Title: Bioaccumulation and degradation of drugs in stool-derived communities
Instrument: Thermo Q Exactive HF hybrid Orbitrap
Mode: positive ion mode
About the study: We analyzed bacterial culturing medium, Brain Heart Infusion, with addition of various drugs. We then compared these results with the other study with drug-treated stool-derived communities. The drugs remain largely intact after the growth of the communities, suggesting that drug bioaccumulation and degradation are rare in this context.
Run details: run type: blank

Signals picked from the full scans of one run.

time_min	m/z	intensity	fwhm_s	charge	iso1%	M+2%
1.97	213.1599	5.4e4	29	-	-	-
1.97	128.0820	4.8e4	8	-	-	-
1.97	143.1260	3.7e4	4	-	-	-
1.98	90.0917	5.4e5	3	-	-	-
1.98	721.5062	1.1e5	7	-	-	-
1.98	395.7955	8.5e4	14	-	-	-
1.98	180.0219	8.2e4	7	-	-	-
1.98	98.0139	4.7e4	3	-	-	-
1.98	193.9593	6.3e4	16	-	-	-
1.98	132.1306	5.2e4	7	-	-	-
1.98	242.9828	4.5e4	4	-	-	-
1.99	376.2118	1.7e5	2	-	-	-
1.99	77.0395	1.7e5	5	-	-	-
1.99	214.1010	1.7e5	3	-	-	-
1.99	340.1551	1.1e5	2	-	-	-
1.99	135.1290	1.1e5	3	-	-	-
1.99	155.1179	6.9e4	11	-	-	-
1.99	156.1133	6.8e4	8	-	-	-
1.99	354.7691	5.6e4	13	-	-	-
1.99	203.1391	5.1e4	4	-	-	-
1.99	159.1573	4.2e4	5	-	-	-
1.99	166.0805	3.7e4	4	-	-	-
2.00	115.0868	2.3e5	23	-	-	-
2.00	73.0765	1.6e5	9	-	-	-
2.00	139.0502	1.4e5	17	-	-	-
2.00	130.0976	1.3e5	5	-	-	-
2.00	183.0320	6.3e4	5	-	-	-
2.00	294.2067	5.6e4	2	-	-	-
2.01	214.0696	1.1e5	2	-	-	-
2.01	214.0741	9.3e4	5	-	-	-
2.01	316.8913	9.0e4	22	-	-	-
2.01	228.2324	7.6e4	12	-	-	-
2.01	432.2380	6.2e4	9	-	-	-
2.01	280.1624	4.5e4	6	-	-	-
2.01	141.0910	4.5e4	3	-	-	-
2.01	145.9545	4.3e4	5	-	-	-
2.01	566.5698	6.8e4	22	-	-	-
2.01	145.1699	5.5e4	4	-	-	-
2.01	112.0871	5.4e4	13	-	-	-
2.01	330.9310	4.5e4	6	-	-	-
2.01	87.0557	4.1e4	11	-	-	-
2.02	182.9410	6.1e4	9	-	-	-
2.02	132.0748	5.8e4	6	-	-	-
2.02	318.7923	5.5e4	3	-	-	-
2.02	171.0765	4.8e4	5	-	-	-
2.03	214.1013	2.0e5	2	-	-	-
2.03	216.0950	1.5e5	28	-	-	-
2.03	134.1176	1.4e5	26	-	-	-
2.03	196.1798	1.2e5	12	-	-	-
2.03	152.0473	6.0e4	23	-	-	-
2.03	158.0965	5.6e4	18	-	-	-
2.03	380.8867	5.3e4	8	-	-	-
2.03	185.9834	5.1e4	3	-	-	-
2.03	124.0759	5.0e4	6	-	-	-
2.03	171.1380	4.9e4	8	-	-	-
2.03	157.0971	4.7e4	5	-	-	-
2.03	74.0242	4.6e4	3	-	-	-
2.03	372.9780	4.5e4	4	-	-	-
2.03	229.1547	4.3e4	4	-	-	-
2.03	112.1123	4.1e4	5	-	-	-
2.03	126.0774	3.8e4	5	-	-	-
2.03	245.1861	3.5e4	2	-	-	-
2.03	100.0760	9.2e5	10	-	-	-
2.03	153.0659	6.3e4	8	-	-	-
2.03	361.9076	5.7e4	10	-	-	-
2.03	140.0819	5.1e4	13	-	-	-
2.03	332.8602	5.0e4	3	-	-	-
2.03	144.1131	5.0e4	3	-	-	-
2.03	241.0019	4.2e4	5	-	-	-
2.03	294.1730	3.5e4	4	-	-	-
2.04	195.9935	7.6e4	40	-	-	-
2.04	182.9388	5.8e4	15	-	-	-
2.04	209.1536	3.8e4	6	-	-	-
2.04	89.0794	3.5e4	5	-	-	-
2.05	168.0656	1.8e5	5	-	-	-
2.05	196.1560	5.3e4	3	-	-	-
2.05	385.2454	5.1e4	5	-	-	-
2.05	152.0707	4.9e4	4	-	-	-
2.05	464.7576	4.5e4	5	-	-	-
2.05	158.9852	4.4e4	10	-	-	-
2.05	145.0972	3.3e4	4	-	-	-
2.05	132.1119	3.2e4	4	-	-	-
2.05	132.0961	9.3e4	7	-	-	-
2.05	182.9757	8.2e4	5	-	-	-
2.05	198.1337	4.5e4	13	-	-	-
2.06	101.0713	9.1e5	7	1	4	-
2.06	214.1087	8.4e4	2	-	-	-
2.06	152.0818	4.8e4	10	-	-	-
2.06	73.0653	4.0e4	6	-	-	-
2.07	214.1014	1.6e5	2	-	-	-
2.07	103.0617	8.9e4	2	-	-	-
2.07	179.0353	6.8e4	6	-	-	-
2.07	309.2271	6.1e4	8	-	-	-
2.07	156.1019	5.5e4	5	-	-	-
2.07	219.1574	5.5e4	19	-	-	-
2.07	112.0871	4.7e4	9	-	-	-
2.07	252.2070	4.6e4	4	-	-	-
2.07	137.1074	4.3e4	7	-	-	-
2.07	180.1017	4.2e4	2	-	-	-
2.07	154.0975	3.8e4	3	-	-	-
2.07	291.8841	3.2e4	3	-	-	-
2.08	106.0865	9.1e5	2	-	-	-
2.08	214.1054	1.0e5	10	-	-	-
2.08	170.1288	6.9e4	7	-	-	-
2.08	148.0968	4.3e4	8	-	-	-
2.08	197.0009	4.0e4	5	-	-	-
2.08	141.1386	3.0e4	4	-	-	-
2.08	253.1797	2.6e4	3	-	-	-
2.08	160.9726	4.6e4	2	-	-	-
2.08	154.1227	4.4e4	3	-	-	-
2.08	132.0926	3.7e4	5	-	-	-
2.08	108.0811	3.4e4	2	-	-	-
2.08	152.9949	3.0e4	4	-	-	-
2.09	77.0395	1.5e5	3	-	-	-
2.09	116.0821	9.0e4	17	-	-	-
2.09	319.8886	6.2e4	24	-	-	-
2.09	117.1024	5.1e4	8	-	-	-
2.09	536.1654	5.1e4	15	-	-	-
2.09	105.0338	4.0e4	4	-	-	-
2.09	107.0494	3.9e4	5	-	-	-
2.09	212.1182	3.4e4	2	-	-	-
2.09	170.0272	3.3e4	3	-	-	-
2.10	214.0308	1.3e5	14	-	-	-
2.10	442.4004	1.2e5	8	-	-	-
2.10	371.3157	8.2e4	3	-	-	-
2.10	158.9723	5.6e4	7	-	-	-
2.10	230.0846	4.6e4	6	-	-	-
2.10	304.9025	3.9e4	4	-	-	-
2.10	201.9758	3.5e4	5	-	-	-
2.10	595.5883	5.9e4	9	-	-	-
2.10	134.0449	4.6e4	6	-	-	-
2.10	237.0088	4.0e4	5	-	-	-
2.10	160.1333	3.5e4	4	-	-	-
2.10	293.1960	3.4e4	3	-	-	-
2.11	60.0580	6.8e5	10	-	-	-
2.11	60.0562	2.5e5	13	-	-	-
2.11	196.0806	7.2e4	2	-	-	-
2.11	100.0396	5.0e4	20	-	-	-
2.11	347.8452	4.1e4	9	-	-	-
2.11	181.1335	4.1e4	2	-	-	-
2.11	465.7906	4.0e4	4	-	-	-
2.11	198.2363	4.0e4	15	-	-	-
2.12	235.1189	4.8e5	3	1	13	-
2.12	272.1427	9.0e4	10	-	-	-
2.12	186.1853	5.4e4	30	-	-	-
2.12	170.9851	4.4e4	4	-	-	-
2.12	95.9738	3.4e4	5	-	-	-
2.12	318.8866	4.7e5	82	-	-	-
2.12	153.0907	5.6e4	15	-	-	-
2.12	199.9173	5.5e4	9	-	-	-
2.12	332.8929	5.4e4	10	-	-	-
2.12	261.9176	5.0e4	4	-	-	-
2.12	163.1408	4.3e4	6	-	-	-
2.12	245.1860	3.4e4	4	-	-	-
2.12	112.1123	3.4e4	3	-	-	-
2.13	145.1223	5.1e4	13	-	-	-
2.13	111.0443	4.8e4	3	-	-	-
2.13	171.1128	3.9e4	7	-	-	-
2.13	169.1224	3.9e4	4	-	-	-
2.13	244.1908	3.5e4	7	-	-	-
2.13	183.1017	3.4e4	9	-	-	-
2.13	80.0211	3.1e4	10	-	-	-
2.14	132.1076	7.9e4	7	-	-	-
2.14	117.1137	6.4e4	10	-	-	-
2.14	354.9318	4.4e4	8	-	-	-
2.14	209.0922	3.4e4	5	-	-	-
2.15	194.1176	4.8e4	8	-	-	-
2.15	171.0764	4.5e4	20	-	-	-
2.15	159.1128	3.6e4	4	-	-	-
2.15	96.0811	3.5e4	6	-	-	-
2.15	215.1391	3.3e4	4	-	-	-
2.15	214.1004	2.1e5	9	-	-	-
2.15	161.1173	5.4e4	32	-	-	-
2.15	317.8898	5.1e4	10	-	-	-
2.15	115.0755	4.1e4	6	-	-	-
2.16	372.9780	5.4e4	3	-	-	-
2.16	152.0707	4.5e4	7	-	-	-
2.16	104.0531	4.1e4	4	-	-	-
2.16	90.9770	3.8e4	4	-	-	-
2.16	125.0841	3.7e4	8	-	-	-
2.16	252.2071	3.6e4	2	-	-	-
2.16	154.1226	3.5e4	3	-	-	-
2.16	124.0758	3.5e4	8	-	-	-
2.16	102.0665	3.0e4	4	-	-	-
2.17	132.0961	8.9e4	3	-	-	-
2.17	176.1394	6.6e4	11	-	-	-
2.17	386.8740	6.1e4	16	-	-	-
2.17	337.8161	4.2e4	3	-	-	-
2.17	109.1014	3.7e4	5	-	-	-
2.17	76.0762	8.2e4	2	-	-	-
2.17	142.0040	5.5e4	15	-	-	-
2.17	188.1069	4.3e4	3	-	-	-
2.17	212.1184	3.1e4	4	-	-	-
2.18	214.1012	1.6e5	8	-	-	-
2.18	345.8477	1.0e5	5	-	-	-
2.18	108.0739	4.3e4	25	-	-	-
2.18	165.1370	4.3e4	15	-	-	-
2.18	172.0968	3.9e4	8	-	-	-
2.18	232.9888	3.1e4	4	-	-	-
2.19	277.8603	9.6e4	9	-	-	-
2.19	151.0866	5.2e4	3	-	-	-
2.19	171.9594	4.9e4	8	-	-	-
2.19	231.1221	4.7e4	4	-	-	-
2.19	149.9404	4.7e4	3	-	-	-
2.19	131.9299	1.8e5	13	-	-	-
2.19	197.1674	5.9e4	27	-	-	-
2.19	133.9271	5.6e4	16	-	-	-
2.19	413.7614	4.8e4	3	-	-	-
2.19	124.1121	3.2e4	4	-	-	-
2.20	101.0712	6.0e5	7	-	-	-
2.20	60.0580	4.1e5	6	-	-	-
2.20	213.9829	2.8e5	13	-	-	-
2.20	308.8578	2.7e5	3	-	-	-
2.20	310.8548	1.5e5	6	-	-	-
2.20	215.9798	1.0e5	14	-	-	-
2.20	170.9610	9.2e4	18	-	-	-
2.20	75.0558	5.5e4	5	-	-	-
2.20	280.1624	4.8e4	18	-	-	-
2.20	184.1332	4.7e4	13	-	-	-
2.20	234.2133	3.4e4	2	-	-	-
2.20	73.0653	3.2e4	4	-	-	-
2.21	129.0408	1.7e5	2	-	-	-
2.21	298.8293	8.3e4	5	-	-	-
2.21	339.8577	5.2e4	8	-	-	-
2.21	302.8253	3.4e4	3	-	-	-
2.22	362.8265	8.2e4	4	-	-	-
2.22	179.0637	6.8e4	32	-	-	-
2.22	377.7830	6.7e4	2	-	-	-
2.22	198.9069	6.1e4	2	-	-	-
2.22	196.1844	5.5e4	18	-	-	-
2.22	208.8175	4.8e4	2	-	-	-
2.22	151.0616	4.2e4	4	-	-	-
2.22	372.7604	4.0e4	3	-	-	-
2.22	105.0338	3.3e4	5	-	-	-
2.22	243.1341	3.0e4	5	-	-	-
2.22	180.1019	5.9e5	2	1	11	-
2.22	186.9300	1.9e5	3	-	-	-
2.22	189.8884	1.2e5	4	-	-	-
2.22	312.8027	1.1e5	2	-	-	-
2.22	214.0703	7.9e4	10	-	-	-
2.22	196.2194	7.3e4	31	-	-	-
2.22	450.6524	6.7e4	2	-	-	-
2.22	196.9099	6.3e4	2	-	-	-
2.22	117.0912	5.0e4	33	-	-	-
2.22	240.1230	4.2e4	4	-	-	-
2.22	163.1709	4.0e4	24	-	-	-
2.22	206.8207	3.9e4	2	-	-	-
2.22	96.9221	3.9e4	3	-	-	-
2.22	167.1181	3.8e4	5	-	-	-
2.22	142.0500	3.6e4	4	-	-	-
2.22	375.7170	3.2e4	2	-	-	-
2.22	152.0819	3.2e4	2	-	-	-
2.23	60.0645	8.5e5	2	-	-	-
2.23	184.9330	3.1e5	3	-	-	-
2.23	353.8295	1.9e5	3	-	-	-
2.23	351.8325	1.4e5	3	-	-	-
2.23	360.8293	1.1e5	4	-	-	-
2.23	355.8270	9.9e4	3	-	-	-
2.23	229.9067	9.1e4	5	-	-	-
2.23	310.8057	9.1e4	2	-	-	-
2.23	191.8856	8.2e4	4	-	-	-
2.23	358.7851	7.8e4	3	-	-	-
2.23	263.0245	7.5e4	5	-	-	-
2.23	80.9483	7.1e4	5	-	-	-
2.23	365.8064	5.6e4	2	-	-	-
2.23	440.6733	5.6e4	2	-	-	-
2.23	385.2453	5.6e4	10	-	-	-
2.23	314.8003	5.3e4	2	-	-	-
2.23	174.1125	5.2e4	8	-	-	-
2.23	205.8625	4.8e4	3	-	-	-
2.23	112.0395	4.6e4	13	-	-	-
2.23	230.9152	4.5e4	4	-	-	-
2.23	208.1276	4.5e4	8	-	-	-
2.23	195.1129	4.3e4	8	-	-	-
2.24	134.1062	8.5e4	9	-	-	-
2.24	300.8263	7.2e4	5	-	-	-
2.24	251.8887	7.0e4	6	-	-	-
2.24	270.9333	6.3e4	5	-	-	-
2.24	79.9901	5.7e4	8	-	-	-
2.24	169.0608	4.5e4	4	-	-	-
2.24	331.8953	4.0e4	3	-	-	-
2.24	360.7828	4.0e4	3	-	-	-
2.24	73.0765	3.8e4	3	-	-	-
2.24	87.0557	3.6e4	3	-	-	-
2.24	328.0114	3.2e4	9	-	-	-
2.24	199.1048	5.5e5	2	-	-	-
2.24	150.1125	1.9e5	6	-	-	-
2.24	198.1768	1.6e5	33	-	-	-
2.24	196.1592	1.4e5	53	-	-	-
2.24	139.0727	1.4e5	2	-	-	-
2.24	196.1612	1.3e5	7	-	-	-
2.24	132.0963	1.0e5	8	-	-	-
2.24	153.1022	4.9e4	11	-	-	-
2.24	145.1084	4.1e4	8	-	-	-
2.24	209.0922	3.6e4	4	-	-	-
2.25	132.0750	6.6e4	8	-	-	-
2.25	138.0662	6.0e4	26	-	-	-
2.25	201.1346	4.9e4	2	-	-	-
2.25	171.1128	4.0e4	11	-	-	-
2.25	432.2380	4.0e4	6	-	-	-
2.25	208.1908	4.0e4	3	-	-	-
2.25	209.1536	3.9e4	4	-	-	-
2.25	188.1071	3.8e4	5	-	-	-
2.25	196.9419	3.7e4	6	-	-	-
2.25	195.4021	3.4e4	4	-	-	-
2.26	318.8865	4.0e5	3	-	-	-
2.26	320.8841	1.3e5	3	-	-	-
2.26	214.0344	1.0e5	4	-	-	-
2.26	277.8603	7.4e4	2	-	-	-
2.26	295.8703	6.0e4	2	-	-	-
2.26	142.9621	5.8e4	14	-	-	-
2.26	335.8189	5.6e4	7	-	-	-
2.26	176.9526	5.4e4	7	-	-	-
2.26	681.4837	5.1e4	3	-	-	-
2.26	208.1080	5.0e4	2	-	-	-
2.26	312.8536	4.7e4	10	-	-	-
2.26	240.2070	4.5e4	3	-	-	-
2.26	227.1388	4.1e4	3	-	-	-
2.26	235.1692	3.6e4	5	-	-	-
2.26	356.2795	3.5e4	9	-	-	-
2.26	259.1477	2.7e4	2	-	-	-
2.26	254.1611	5.2e5	4	-	-	-
2.26	328.9154	4.1e5	11	1	13	-
2.26	345.8475	7.9e4	8	-	-	-
2.26	199.9173	6.6e4	10	-	-	-
2.26	137.0710	6.3e4	32	-	-	-
2.26	196.1522	5.9e4	15	-	-	-
2.26	228.0690	3.6e4	5	-	-	-
2.27	100.0760	9.7e5	7	-	-	-
2.27	77.0395	1.6e5	10	-	-	-
2.27	214.0705	1.0e5	3	-	-	-
2.27	98.5944	6.1e4	5	-	-	-
2.27	115.0755	4.9e4	9	-	-	-
2.27	104.0531	4.2e4	5	-	-	-
2.27	103.9560	3.8e4	2	-	-	-
2.27	88.0219	3.2e4	5	-	-	-
2.28	214.1017	1.9e5	5	-	-	-
2.28	196.1803	1.3e5	21	-	-	-
2.28	181.1335	5.1e4	8	-	-	-
2.28	87.0921	4.4e4	4	-	-	-
2.28	223.0966	4.0e4	9	-	-	-
2.28	69.0452	3.2e4	4	-	-	-
2.28	310.0533	9.3e5	2	1	14	12
2.28	300.0245	5.6e5	2	-	-	-
2.28	305.0744	2.8e5	2	-	-	-
2.28	473.1693	2.2e5	1	-	-	-
2.28	302.0216	1.9e5	2	-	-	-
2.28	322.0064	1.7e5	3	-	-	-
2.28	164.1231	1.6e5	2	-	-	-
2.28	254.0926	1.6e5	2	-	-	-
2.28	205.0972	1.6e5	3	-	-	-
2.28	211.1258	1.4e5	2	-	-	-
2.28	362.0249	1.2e5	2	-	-	-
2.28	208.1162	1.1e5	1	-	-	-
2.28	214.1476	1.1e5	11	-	-	-
2.28	188.0707	9.2e4	3	-	-	-
2.28	440.9760	8.2e4	2	-	-	-
2.28	134.0906	6.1e4	2	-	-	-
2.28	136.1060	5.8e4	2	-	-	-
2.28	140.0819	5.6e4	11	-	-	-
2.28	196.1554	5.0e4	5	-	-	-
2.28	97.0651	4.3e4	7	-	-	-
2.28	169.1223	4.2e4	5	-	-	-
2.28	212.0917	4.0e4	5	-	-	-
2.28	133.0609	4.0e4	8	-	-	-
2.28	142.9965	3.1e4	3	-	-	-
2.29	332.0353	2.7e5	2	-	-	-
2.29	451.0047	2.4e5	3	-	-	-
2.29	150.0853	1.6e5	2	-	-	-
2.29	248.0845	8.7e4	2	-	-	-
2.29	341.0516	6.8e4	2	-	-	-
2.29	183.1016	3.6e4	7	-	-	-
2.29	149.0711	3.5e4	4	-	-	-
2.30	388.3422	4.9e4	15	-	-	-
2.31	169.1053	2.9e5	2	-	-	-
2.31	213.1176	2.2e5	2	-	-	-
2.31	112.1123	1.3e5	6	-	-	-
2.31	201.1346	5.3e4	2	-	-	-
2.31	167.0815	5.3e4	19	-	-	-
2.31	117.1388	4.8e4	18	-	-	-
2.31	130.0976	4.4e4	5	-	-	-
2.31	309.2271	3.8e4	5	-	-	-
2.31	123.0806	3.4e4	5	-	-	-
2.31	73.0653	3.2e4	5	-	-	-
2.31	60.0450	8.0e5	6	-	-	-
2.31	129.1387	1.9e5	6	-	-	-
2.31	235.1539	5.4e4	23	-	-	-
2.31	131.0816	4.8e4	8	-	-	-
2.31	85.1326	3.3e4	2	-	-	-
2.32	213.2075	1.1e5	5	-	-	-
2.32	196.0970	7.2e4	2	-	-	-
2.32	263.0247	6.7e4	2	-	-	-
2.32	232.0268	4.8e4	5	-	-	-
2.32	273.0530	3.8e4	8	-	-	-
2.32	76.0761	2.9e4	3	-	-	-
2.33	89.1077	1.2e5	13	-	-	-
2.33	196.1207	8.1e4	7	-	-	-
2.33	302.9158	5.8e4	10	-	-	-
2.33	128.0820	5.6e4	22	-	-	-
2.33	79.9902	4.2e4	3	-	-	-
